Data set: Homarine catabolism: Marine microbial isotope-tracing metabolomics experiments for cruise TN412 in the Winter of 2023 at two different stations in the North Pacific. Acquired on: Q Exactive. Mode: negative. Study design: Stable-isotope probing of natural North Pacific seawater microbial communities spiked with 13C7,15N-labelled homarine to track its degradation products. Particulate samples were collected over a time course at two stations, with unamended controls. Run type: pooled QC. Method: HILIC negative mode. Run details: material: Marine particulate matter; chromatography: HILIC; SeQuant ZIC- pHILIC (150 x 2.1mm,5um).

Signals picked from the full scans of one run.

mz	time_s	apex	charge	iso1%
244.905	1321	2.4e4	-	-
212.874	1321	2.0e4	-	-
61.027	1321	5.4e4	-	-
163.062	1321	4.0e4	-	-
138.940	1321	3.8e4	-	-
224.930	1321	3.3e4	-	-
200.911	1324	4.5e4	-	-
148.112	1324	2.7e4	-	-
61.002	1325	1.5e5	-	-
228.940	1325	3.0e4	-	-
194.906	1325	2.4e4	-	-
96.976	1325	2.2e4	-	-
61.004	1326	9.1e4	-	-
111.936	1326	4.4e4	-	-
180.958	1326	3.8e4	-	-
71.013	1326	2.4e4	-	-
99.019	1326	2.3e4	-	-
164.983	1326	1.9e4	-	-
284.268	1326	1.8e4	-	-
61.027	1327	6.3e4	-	-
115.920	1327	3.4e4	-	-
61.017	1329	9.1e4	-	-
61.007	1329	3.1e4	-	-
143.915	1331	2.5e4	-	-
90.009	1332	3.9e4	-	-
66.008	1334	4.1e4	-	-
82.960	1334	3.2e4	-	-
157.011	1335	3.3e4	-	-
337.906	1335	3.0e4	-	-
103.998	1337	2.4e4	-	-
61.027	1338	6.7e4	-	-
220.949	1338	2.0e4	-	-
148.961	1340	2.1e4	-	-
118.926	1341	3.1e4	-	-
198.966	1341	2.6e4	-	-
228.932	1342	5.2e4	-	-
96.976	1342	2.0e4	-	-
254.932	1343	4.7e4	-	-
112.998	1343	2.7e4	-	-
328.879	1343	2.4e4	-	-
200.911	1345	3.3e4	-	-
178.934	1345	2.0e4	-	-
74.993	1346	7.8e4	-	-
283.630	1346	3.0e4	-	-
140.965	1348	3.5e4	-	-
143.071	1348	3.1e4	-	-
120.056	1349	2.2e5	-	-
81.045	1349	1.7e5	-	-
125.035	1349	1.2e5	-	-
149.046	1349	9.3e4	-	-
109.941	1349	8.7e4	-	-
160.051	1349	8.6e4	-	-
161.046	1349	8.2e4	-	-
138.066	1349	7.6e4	-	-
61.027	1349	7.0e4	-	-
113.035	1349	5.3e4	-	-
144.056	1349	4.2e4	-	-
108.056	1349	4.2e4	-	-
211.280	1349	3.2e4	-	-
65.013	1350	2.3e5	-	-
92.024	1350	2.3e5	-	-
145.051	1350	2.3e5	-	-
136.051	1350	2.2e5	-	-
134.035	1350	2.2e5	-	-
122.035	1350	2.1e5	-	-
82.029	1350	2.1e5	-	-
163.062	1350	2.1e5	-	-
105.045	1350	1.9e5	-	-
118.040	1350	1.9e5	-	-
121.051	1350	1.8e5	-	-
130.040	1350	1.6e5	-	-
131.035	1350	1.6e5	-	-
157.051	1350	1.4e5	-	-
133.051	1350	1.4e5	-	-
150.066	1350	1.4e5	-	-
95.024	1350	1.3e5	-	-
86.024	1350	1.3e5	-	-
123.055	1350	1.3e5	-	-
107.024	1350	1.3e5	-	-
124.051	1350	1.2e5	-	-
175.062	1350	1.1e5	-	-
65.997	1350	1.1e5	-	-
110.035	1350	1.1e5	-	-
171.067	1350	1.1e5	-	-
108.019	1350	1.1e5	-	-
121.040	1350	1.0e5	-	-
82.040	1350	1.0e5	-	-
66.009	1350	1.0e5	-	-
90.009	1350	9.1e4	-	-
159.067	1350	8.6e4	-	-
162.067	1350	8.5e4	-	-
147.067	1350	8.4e4	-	-
93.008	1350	8.1e4	-	-
97.040	1350	7.9e4	-	-
177.078	1350	7.5e4	-	-
111.019	1350	7.3e4	-	-
146.035	1350	7.1e4	-	-
140.046	1350	7.0e4	-	-
133.040	1350	6.8e4	-	-
186.078	1350	6.8e4	-	-
152.046	1350	5.8e4	-	-
67.029	1350	5.3e4	-	-
173.046	1350	5.1e4	-	-
146.071	1350	5.0e4	-	-
164.046	1350	4.9e4	-	-
96.008	1350	4.4e4	-	-
123.019	1350	4.3e4	-	-
199.170	1350	3.7e4	-	-
100.039	1350	3.6e4	-	-
237.124	1350	3.3e4	-	-
244.906	1350	2.6e4	-	-
164.939	1350	1.8e4	-	-
117.091	1351	6.3e4	-	-
138.940	1351	3.5e4	-	-
95.979	1351	3.4e4	-	-
78.918	1351	2.8e4	-	-
143.107	1352	1.4e5	-	-
212.018	1352	4.1e4	-	-
165.040	1352	3.1e4	-	-
228.070	1352	2.8e4	-	-
238.890	1353	2.7e4	-	-
61.005	1354	4.6e4	-	-
148.112	1355	3.8e4	-	-
61.008	1355	3.0e4	-	-
328.925	1357	2.8e4	-	-
157.011	1358	3.5e4	-	-
172.970	1359	1.7e5	-	-
208.953	1359	2.5e4	-	-
276.902	1359	2.1e4	-	-
80.011	1359	4.1e4	-	-
98.966	1359	2.9e4	-	-
151.039	1359	2.7e4	-	-
122.967	1360	1.1e5	-	-
161.046	1360	5.5e4	-	-
212.132	1360	3.9e4	-	-
193.073	1361	3.6e4	-	-
198.966	1361	2.9e4	-	-
120.988	1361	2.2e4	-	-
131.035	1362	1.3e5	-	-
133.051	1362	1.2e5	-	-
107.043	1362	9.1e4	-	-
144.056	1362	5.0e4	-	-
100.039	1362	3.9e4	-	-
212.017	1362	3.8e4	-	-
172.916	1362	3.6e4	-	-
133.059	1363	3.4e4	-	-
135.019	1363	3.0e4	-	-
256.236	1363	1.9e4	-	-
204.913	1364	4.6e4	-	-
108.056	1365	4.0e4	-	-
76.987	1365	3.2e4	-	-
154.061	1365	2.8e4	-	-
74.993	1366	9.5e4	-	-
94.029	1366	6.8e4	-	-
66.008	1367	1.3e5	-	-
125.035	1367	1.1e5	-	-
138.066	1367	7.7e4	-	-
84.019	1367	6.9e4	-	-
172.062	1367	4.2e4	-	-
165.041	1367	3.3e4	-	-
160.062	1367	3.2e4	-	-
101.035	1367	3.0e4	-	-
76.981	1367	2.7e4	-	-
105.045	1368	2.3e5	-	-
145.051	1368	2.2e5	-	-
134.035	1368	2.2e5	-	-
120.056	1368	2.1e5	-	-
148.051	1368	2.1e5	-	-
95.024	1368	2.1e5	-	-
163.062	1368	2.1e5	-	-
121.051	1368	1.6e5	-	-
81.045	1368	1.6e5	-	-
107.024	1368	1.5e5	-	-
118.040	1368	1.4e5	-	-
110.035	1368	1.4e5	-	-
82.040	1368	1.4e5	-	-
65.997	1368	1.3e5	-	-
214.081	1368	1.3e5	-	-
150.066	1368	1.3e5	-	-
123.055	1368	1.2e5	-	-
130.040	1368	1.2e5	-	-
97.040	1368	1.1e5	-	-
157.051	1368	1.1e5	-	-
121.040	1368	1.1e5	-	-
159.067	1368	1.1e5	-	-
175.062	1368	1.0e5	-	-
108.019	1368	9.9e4	-	-
119.024	1368	9.7e4	-	-
124.051	1368	9.4e4	-	-
111.055	1368	9.4e4	-	-
90.009	1368	8.8e4	-	-
93.008	1368	8.7e4	-	-
171.067	1368	8.5e4	-	-
61.005	1368	8.5e4	-	-
96.008	1368	8.2e4	-	-
162.067	1368	8.1e4	-	-
149.046	1368	7.8e4	-	-
69.008	1368	7.5e4	-	-
141.001	1368	7.3e4	-	-
116.024	1368	7.2e4	-	-
187.062	1368	7.2e4	-	-
147.067	1368	6.7e4	-	-
146.035	1368	6.0e4	-	-
186.078	1368	5.7e4	-	-
177.078	1368	5.7e4	-	-
173.046	1368	5.6e4	-	-
96.056	1368	4.9e4	-	-
110.024	1368	4.8e4	-	-
164.082	1368	4.6e4	-	-
134.071	1368	4.6e4	-	-
283.638	1368	4.1e4	-	-
112.039	1368	4.1e4	-	-
71.013	1368	3.6e4	-	-
151.039	1368	3.5e4	-	-
161.083	1368	3.4e4	-	-
198.078	1368	3.3e4	-	-
72.992	1368	3.3e4	-	-
227.033	1368	3.3e4	-	-
129.030	1368	2.9e4	-	-
184.062	1368	2.3e4	-	-
162.078	1368	2.0e4	-	-
154.959	1369	1.5e5	-	-
146.072	1369	4.0e4	-	-
94.004	1369	3.4e4	-	-
99.019	1370	1.0e5	-	-
151.062	1370	3.1e4	-	-
154.971	1371	2.2e5	-	-
61.027	1371	6.8e4	-	-
205.073	1371	4.0e4	-	-
122.966	1372	1.1e5	-	-
194.964	1372	9.8e4	-	-
92.049	1372	9.4e4	-	-
98.035	1372	4.5e4	-	-
202.073	1372	4.4e4	-	-
127.050	1372	4.3e4	-	-
107.037	1372	3.7e4	-	-
178.062	1372	3.7e4	-	-
165.078	1372	3.3e4	-	-
188.057	1372	2.7e4	-	-
144.975	1372	2.6e4	-	-
283.629	1373	3.4e4	-	-
133.040	1374	6.4e4	-	-
160.051	1374	6.0e4	-	-
166.062	1374	6.0e4	-	-
228.940	1374	4.0e4	-	-
191.057	1374	3.6e4	-	-
199.170	1374	2.4e4	-	-
157.086	1374	2.3e4	-	-
138.940	1374	2.2e4	-	-
194.952	1375	1.1e5	-	-
189.078	1375	7.4e4	-	-
157.909	1375	4.7e4	-	-
72.008	1375	3.2e4	-	-
156.908	1376	1.8e5	-	-
158.908	1376	6.4e4	-	-
160.909	1376	5.1e4	-	-
176.941	1378	6.4e4	-	-
156.948	1378	3.4e4	-	-
190.943	1381	7.8e4	-	-
165.040	1381	2.9e4	-	-
172.916	1381	2.5e4	-	-
118.926	1381	2.5e4	-	-
100.003	1381	2.4e4	-	-
112.039	1382	2.6e4	-	-
61.009	1383	3.4e4	-	-
211.280	1383	3.0e4	-	-
178.975	1384	3.6e4	-	-
157.011	1384	3.0e4	-	-
268.933	1385	4.2e4	-	-
164.939	1385	3.2e4	-	-
144.056	1385	2.3e4	-	-
95.979	1386	3.1e4	-	-
366.876	1386	2.4e4	-	-
208.953	1387	4.0e4	-	-
227.034	1387	2.7e4	-	-
168.960	1388	1.8e5	-	-
118.941	1388	3.6e4	-	-
260.937	1388	3.6e4	-	-
61.027	1389	5.6e4	-	-
232.950	1389	4.9e4	-	-
152.983	1390	5.2e4	-	-
140.965	1390	4.9e4	-	-
234.957	1391	4.7e4	-	-
117.018	1391	4.7e4	-	-
148.961	1391	3.6e4	-	-
322.863	1391	3.3e4	-	-
103.998	1391	2.2e4	-	-
256.891	1392	4.6e4	-	-
234.933	1392	3.5e4	-	-
190.918	1392	3.3e4	-	-
280.906	1392	3.1e4	-	-
118.926	1392	2.5e4	-	-
234.945	1393	4.8e4	-	-
238.890	1393	3.1e4	-	-
310.878	1393	2.8e4	-	-
74.993	1394	1.0e5	-	-
174.965	1394	2.9e4	-	-
212.874	1395	2.1e4	-	-
334.880	1396	2.0e4	-	-
96.969	1397	1.7e5	-	-
92.049	1397	1.0e5	-	-
121.051	1397	9.9e4	-	-
78.958	1397	6.8e4	-	-
254.944	1397	4.4e4	-	-
276.901	1397	2.1e4	-	-
94.040	1397	2.1e4	-	-
300.905	1398	5.8e4	-	-
103.039	1398	2.7e4	-	-
274.926	1398	2.4e4	-	-
157.011	1399	3.3e4	-	-
115.920	1399	3.1e4	-	-
222.915	1400	1.6e5	-	-
118.008	1400	1.1e5	-	-
180.958	1400	5.8e4	-	-
160.964	1400	5.3e4	-	-
366.877	1400	4.4e4	-	-
61.027	1401	5.5e4	-	-
244.906	1401	3.8e4	-	-
107.037	1401	3.4e4	-	-
246.930	1402	4.0e4	-	-
161.083	1402	3.0e4	-	-
137.940	1403	6.0e4	-	-
98.035	1403	5.0e4	-	-
406.870	1403	3.4e4	-	-
196.935	1403	3.5e4	-	-
95.979	1403	2.6e4	-	-
204.913	1404	4.7e4	-	-
340.897	1404	4.1e4	-	-
76.981	1404	3.0e4	-	-
292.909	1404	2.5e4	-	-
113.023	1404	2.4e4	-	-
140.046	1405	1.7e5	-	-
98.035	1405	1.2e5	-	-
117.019	1405	4.3e4	-	-
212.018	1405	3.6e4	-	-
162.078	1405	3.3e4	-	-
308.883	1407	5.1e4	-	-
136.014	1407	3.5e4	-	-
300.917	1407	3.3e4	-	-
93.045	1407	2.7e4	-	-
255.901	1408	3.1e4	-	-
288.887	1409	6.5e4	-	-
310.878	1409	3.9e4	-	-
192.077	1410	3.9e4	-	-
199.170	1410	3.0e4	-	-
96.996	1410	2.8e4	-	-
146.054	1410	2.7e4	-	-
383.873	1411	7.0e4	-	-
500.816	1411	6.1e4	-	-
330.891	1411	5.7e4	-	-
306.922	1412	9.1e4	-	-
109.003	1412	3.6e4	-	-
396.862	1413	4.7e4	-	-
61.027	1414	7.0e4	-	-
157.011	1414	4.2e4	-	-
139.014	1414	4.0e4	-	-
237.124	1414	3.5e4	-	-
238.913	1414	3.4e4	-	-
135.067	1414	3.2e4	-	-
223.083	1414	2.4e4	-	-
291.895	1415	1.1e5	-	-
394.851	1415	9.3e4	-	-
169.098	1415	4.7e4	-	-
537.822	1415	3.9e4	-	-
462.848	1415	3.9e4	-	-
303.902	1415	3.8e4	-	-
336.889	1416	3.1e4	-	-
122.043	1416	2.8e4	-	-
227.058	1416	2.8e4	-	-
100.003	1417	9.4e4	-	-
434.843	1417	7.2e4	-	-
154.025	1417	5.5e4	-	-
184.062	1417	5.0e4	-	-
350.870	1417	4.8e4	-	-
228.070	1417	3.7e4	-	-
108.039	1417	3.3e4	-	-
169.051	1417	2.7e4	-	-
61.036	1418	7.6e4	-	-
118.926	1418	3.2e4	-	-
95.979	1418	2.8e4	-	-
478.858	1419	7.0e4	-	-
419.867	1419	5.6e4	-	-
389.871	1419	2.9e4	-	-
117.928	1420	1.2e5	-	-
344.878	1420	1.1e5	-	-
399.871	1420	9.8e4	-	-
333.899	1420	8.8e4	-	-
162.078	1420	4.4e4	-	-
409.866	1420	4.3e4	-	-
258.910	1420	3.1e4	-	-
417.856	1421	8.7e4	-	-
449.846	1421	7.3e4	-	-
503.824	1421	4.5e4	-	-
555.809	1421	4.4e4	-	-
379.874	1421	4.2e4	-	-
139.062	1421	3.1e4	-	-
129.029	1421	9.5e4	-	-
397.860	1421	9.2e4	-	-
366.885	1421	8.1e4	-	-
450.842	1421	7.6e4	-	-
